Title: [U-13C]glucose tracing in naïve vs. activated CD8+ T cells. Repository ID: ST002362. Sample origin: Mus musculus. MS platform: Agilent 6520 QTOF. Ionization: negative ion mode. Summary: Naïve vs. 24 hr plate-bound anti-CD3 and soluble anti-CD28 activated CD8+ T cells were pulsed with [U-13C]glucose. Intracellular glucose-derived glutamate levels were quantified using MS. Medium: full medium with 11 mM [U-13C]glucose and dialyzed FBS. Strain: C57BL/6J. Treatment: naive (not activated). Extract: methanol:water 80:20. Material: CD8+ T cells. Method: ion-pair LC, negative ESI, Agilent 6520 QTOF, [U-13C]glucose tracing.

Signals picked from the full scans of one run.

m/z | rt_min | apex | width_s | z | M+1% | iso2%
914.701 | 6.61 | 1.7e3 | 4 | - | - | -
196.949 | 6.61 | 1.1e3 | 5 | - | - | -
226.980 | 6.62 | 2.2e3 | 15 | - | - | -
274.887 | 6.62 | 1.6e3 | 4 | - | - | -
614.801 | 6.62 | 2.1e3 | 4 | - | - | -
412.883 | 6.62 | 1.9e3 | 4 | - | - | -
132.945 | 6.63 | 2.5e3 | 3 | - | - | -
734.759 | 6.63 | 1.7e3 | 4 | - | - | -
287.051 | 6.65 | 2.3e3 | 2 | - | - | -
193.027 | 6.65 | 2.0e3 | 6 | - | - | -
111.015 | 6.65 | 1.7e3 | 3 | - | - | -
292.066 | 6.66 | 1.3e3 | 2 | - | - | -
179.055 | 6.66 | 2.3e3 | 3 | - | - | -
386.969 | 6.66 | 1.1e3 | 3 | - | - | -
269.977 | 6.66 | 1.7e3 | 3 | - | - | -
576.981 | 6.67 | 2.5e3 | 2 | - | - | -
168.027 | 6.67 | 2.0e3 | 3 | - | - | -
363.982 | 6.67 | 2.0e3 | 3 | - | - | -
236.014 | 6.67 | 1.3e3 | 4 | - | - | -
435.038 | 6.67 | 3.6e3 | 2 | - | - | -
647.862 | 6.67 | 2.0e3 | 3 | - | - | -
625.876 | 6.67 | 1.7e3 | 3 | - | - | -
359.047 | 6.67 | 1.6e3 | 2 | - | - | -
767.821 | 6.67 | 1.5e3 | 2 | - | - | -
129.033 | 6.67 | 1.4e3 | 2 | - | - | -
527.903 | 6.68 | 3.4e3 | 3 | - | - | -
204.004 | 6.68 | 3.0e3 | 4 | - | - | -
359.044 | 6.68 | 1.8e3 | 3 | - | - | -
479.004 | 6.68 | 1.5e3 | 3 | 1 | 27 | -
598.963 | 6.68 | 1.3e3 | 2 | - | - | -
696.936 | 6.68 | 1.2e3 | 2 | - | - | -
206.001 | 6.68 | 1.1e3 | 4 | - | - | -
192.023 | 6.68 | 1.4e3 | 6 | - | - | -
149.994 | 6.68 | 1.1e3 | 19 | - | - | -
250.008 | 6.69 | 1.3e3 | 3 | - | - | -
310.085 | 6.70 | 1.5e3 | 2 | - | - | -
198.038 | 6.70 | 1.4e3 | 3 | - | - | -
567.975 | 6.70 | 2.7e3 | 3 | - | - | -
785.911 | 6.70 | 1.7e3 | 2 | - | - | -
807.893 | 6.70 | 1.1e3 | 2 | - | - | -
